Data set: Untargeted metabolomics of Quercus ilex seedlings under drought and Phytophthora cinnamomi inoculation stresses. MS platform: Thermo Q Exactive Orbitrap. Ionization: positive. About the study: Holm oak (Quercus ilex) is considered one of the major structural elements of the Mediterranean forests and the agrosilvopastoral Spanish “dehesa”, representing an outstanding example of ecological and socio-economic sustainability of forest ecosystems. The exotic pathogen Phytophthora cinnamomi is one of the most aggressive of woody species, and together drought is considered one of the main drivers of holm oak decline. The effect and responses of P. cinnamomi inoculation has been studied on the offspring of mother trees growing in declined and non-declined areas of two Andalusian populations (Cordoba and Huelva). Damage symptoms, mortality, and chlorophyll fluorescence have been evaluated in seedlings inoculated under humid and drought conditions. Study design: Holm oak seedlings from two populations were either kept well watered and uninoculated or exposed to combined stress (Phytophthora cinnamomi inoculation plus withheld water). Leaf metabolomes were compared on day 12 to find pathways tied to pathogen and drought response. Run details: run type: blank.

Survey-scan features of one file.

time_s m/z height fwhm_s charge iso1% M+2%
458 245.078 4.6e6 3 1 13 -
459 84.959 1.1e7 2 - - -
462 84.960 1.2e7 2 - - -
463 84.959 1.1e7 4 - - -
466 158.154 1.7e7 3 1 9 -
466 180.136 7.0e6 3 1 9 -
468 84.959 1.2e7 2 - - -
470 125.986 9.0e6 13 - - -
471 84.959 1.3e7 4 - - -
478 84.960 1.2e7 3 - - -
481 282.204 1.0e7 4 1 16 1
481 250.177 5.5e6 4 1 12 -
481 228.196 5.2e6 3 1 15 -
482 125.986 9.3e6 15 - - -
487 125.986 9.5e6 2 - - -
488 239.125 2.4e6 3 1 12 -
489 84.960 1.3e7 10 - - -
491 125.986 9.3e6 4 - - -
492 84.960 1.4e7 5 - - -
494 133.034 1.7e7 142 - - -
498 125.986 9.5e6 6 - - -
501 84.959 1.3e7 6 - - -
501 259.094 2.5e6 3 1 13 -
502 125.986 9.8e6 4 - - -
507 84.959 1.4e7 4 - - -
507 173.985 2.1e6 12 - - -
509 125.986 9.3e6 6 - - -
511 84.960 1.4e7 3 - - -
511 249.109 2.4e6 3 1 13 -
512 317.172 1.1e7 3 1 17 2
512 277.180 4.6e6 3 1 19 -
514 84.960 1.4e7 4 - - -
515 125.986 9.2e6 8 - - -
515 173.985 2.4e6 9 - - -
516 245.115 1.4e7 3 1 13 -
517 84.959 1.5e7 6 - - -
517 105.033 3.4e6 3 1 9 -
517 173.985 2.6e6 2 - - -
519 125.986 9.2e6 2 - - -
521 253.141 3.6e6 3 1 13 -
522 239.161 1.1e7 4 1 13 -
523 214.253 3.0e6 4 1 16 -
524 84.960 1.4e7 6 - - -
527 200.237 6.4e6 3 1 14 -
528 84.960 1.5e7 8 - - -
528 125.986 9.1e6 11 - - -
528 173.985 2.7e6 106 - - -
530 230.248 5.7e6 3 1 15 -
535 125.986 9.0e6 12 - - -
538 140.068 2.4e6 207 - - -
538 84.960 1.6e7 4 - - -
542 359.240 6.8e6 3 1 19 -
542 354.285 4.6e6 3 1 21 -
543 304.300 1.0e7 3 1 22 2
545 125.986 9.1e6 5 - - -
552 235.169 3.3e6 3 1 16 -
555 84.960 1.7e7 5 1 1 -
557 365.277 2.5e6 3 1 19 -
558 125.986 9.0e6 26 - - -
559 84.960 1.6e7 4 - - -
560 267.156 2.0e6 3 1 17 -
564 84.959 1.6e7 4 - - -
566 249.185 2.2e6 3 1 16 -
566 228.268 2.7e6 3 1 16 -
567 289.154 2.9e6 2 1 12 -
568 258.279 2.9e6 3 1 17 -
570 120.979 4.9e6 93 - - -
571 84.960 1.7e7 4 - - -
571 91.054 2.9e6 1 1 7 -
572 335.125 8.5e7 3 1 21 2
572 313.143 2.7e7 3 1 20 2
572 351.099 1.0e7 3 1 21 6
573 149.023 8.5e7 1 - - -
573 281.172 4.9e6 3 1 15 -
573 613.276 3.7e6 3 1 41 9
574 363.111 8.6e6 3 1 17 -
574 324.216 3.6e6 3 1 21 -
574 395.137 3.5e6 3 1 21 -
574 301.141 5.2e8 3 1 17 2
574 279.159 2.0e8 3 1 18 2
574 149.023 1.0e8 2 1 9 1
574 579.292 4.6e7 3 1 34 8
574 205.086 4.1e7 3 1 14 -
574 163.039 3.1e7 3 1 10 1
574 181.049 2.7e7 3 1 11 1
574 338.232 5.5e6 3 1 19 -
574 369.128 3.7e6 3 1 19 -
574 310.201 3.1e6 3 1 20 -
574 310.235 2.9e6 3 1 17 -
574 121.028 2.6e6 3 - - -
574 79.075 2.4e6 32 - - -
574 317.115 1.3e7 4 1 18 8
575 332.331 4.9e6 3 1 25 -
575 84.959 1.9e7 2 - - -
578 149.023 1.9e7 6 - - -
578 383.203 3.6e6 3 1 20 -
579 200.201 8.3e6 2 1 13 -
579 222.183 7.0e6 2 1 11 -
580 90.976 5.2e6 7 - - -
580 84.959 1.8e7 4 - - -
583 90.976 5.6e6 5 - - -
585 84.959 1.9e7 1 - - -
587 84.960 1.9e7 4 - - -
588 290.232 3.3e6 3 1 12 -
588 315.193 2.1e6 2 1 17 -
588 295.188 8.1e7 2 1 16 1
588 273.206 2.0e7 2 1 17 1
588 311.161 3.1e6 2 1 15 8
588 284.331 2.6e6 3 1 21 -
588 231.159 2.2e6 2 1 12 -
589 84.959 1.9e7 4 - - -
589 269.208 2.6e6 3 1 15 -
590 224.056 2.6e6 3 1 13 -
591 309.203 1.5e7 2 1 17 -
591 199.169 2.0e6 3 1 13 -
592 313.234 2.8e6 2 - - -
593 125.986 9.4e6 31 - - -
593 90.976 6.2e6 8 - - -
593 315.156 2.9e6 3 1 22 -
593 84.959 1.9e7 4 - - -
596 425.214 4.9e6 3 1 22 -
596 402.357 5.9e6 3 1 24 4
598 360.362 3.8e7 3 1 27 4
598 90.976 6.6e6 3 - - -
600 592.274 3.1e6 5 - - -
602 397.292 8.0e6 2 1 24 3
602 591.271 8.6e6 5 - - -
605 84.959 1.9e7 3 - - -
606 84.959 2.0e7 4 - - -
606 90.976 7.8e6 10 - - -
608 312.362 5.4e6 2 1 18 -
610 321.239 2.0e6 3 1 20 -
611 90.976 8.0e6 3 - - -
613 270.315 4.1e6 3 1 19 -
614 430.388 3.9e6 2 1 27 -
614 323.255 5.4e6 2 1 20 -
614 283.263 2.1e6 2 1 19 -
615 388.393 1.0e8 3 1 28 4
615 739.381 3.3e6 2 1 44 15
615 84.959 2.1e7 6 - - -
616 250.214 3.7e6 3 1 15 -
616 228.232 2.9e6 3 1 12 -
617 84.959 2.0e7 2 - - -
618 297.240 2.8e6 4 1 17 -
620 125.986 9.4e6 31 - - -
620 341.266 7.9e6 3 1 19 -
620 385.292 9.9e6 3 1 22 3
621 429.318 9.2e6 3 1 24 4
621 468.389 2.3e6 3 1 26 -
621 424.363 2.0e6 3 1 25 -
621 473.344 6.0e6 3 1 30 6
621 512.415 2.0e6 3 1 31 -
621 87.080 2.7e7 2 - - -
621 84.959 2.0e7 4 - - -
621 90.976 9.6e6 10 - - -
621 517.370 3.8e6 3 1 26 -
621 561.397 2.3e6 3 1 31 -
622 371.162 2.3e6 13 - - -
624 90.976 9.5e6 3 - - -
624 333.239 3.7e6 4 1 22 -
624 313.177 5.7e6 2 1 17 -
625 87.080 3.3e7 4 - - -
625 325.234 4.7e6 2 1 16 -
626 253.213 8.5e6 2 1 15 -
626 367.281 3.7e6 4 1 21 -
626 425.287 2.5e6 2 1 25 -
626 84.959 2.1e7 2 1 1 -
627 374.302 4.8e6 2 1 22 -
627 376.318 4.1e6 3 1 25 -
627 337.234 2.4e7 2 1 19 2
627 297.240 1.9e7 2 1 17 2
627 315.253 4.5e6 2 1 19 -
627 335.255 3.6e6 3 1 20 -
627 275.258 2.4e6 2 1 18 -
628 341.266 8.8e6 2 1 20 -
628 385.292 4.5e6 2 1 21 -
628 429.318 3.1e6 2 1 21 -
628 87.080 3.9e7 4 - - -
629 84.959 2.1e7 4 - - -
629 357.203 4.8e6 3 1 20 -
630 351.250 2.0e6 5 1 22 -
631 149.023 3.8e6 15 - - -
631 302.245 2.3e6 2 1 18 -
632 87.080 4.0e7 4 - - -
632 311.255 8.1e6 4 1 20 -
632 90.976 1.1e7 11 - - -
633 399.307 2.2e7 3 1 23 3
633 355.281 2.1e7 3 1 20 2
633 394.352 4.1e6 3 1 24 -
633 482.404 3.6e6 3 1 28 -
633 438.378 3.5e6 3 1 27 -
633 575.412 3.2e6 4 1 34 -
633 350.326 2.2e6 3 1 16 -
633 443.334 1.8e7 3 1 24 4
633 487.360 1.0e7 3 1 27 5
633 531.386 5.2e6 3 1 29 -
633 526.431 3.0e6 3 1 28 -
633 277.213 2.8e6 2 1 16 -
635 297.279 1.1e8 2 1 21 2
635 399.241 9.6e6 2 1 22 -
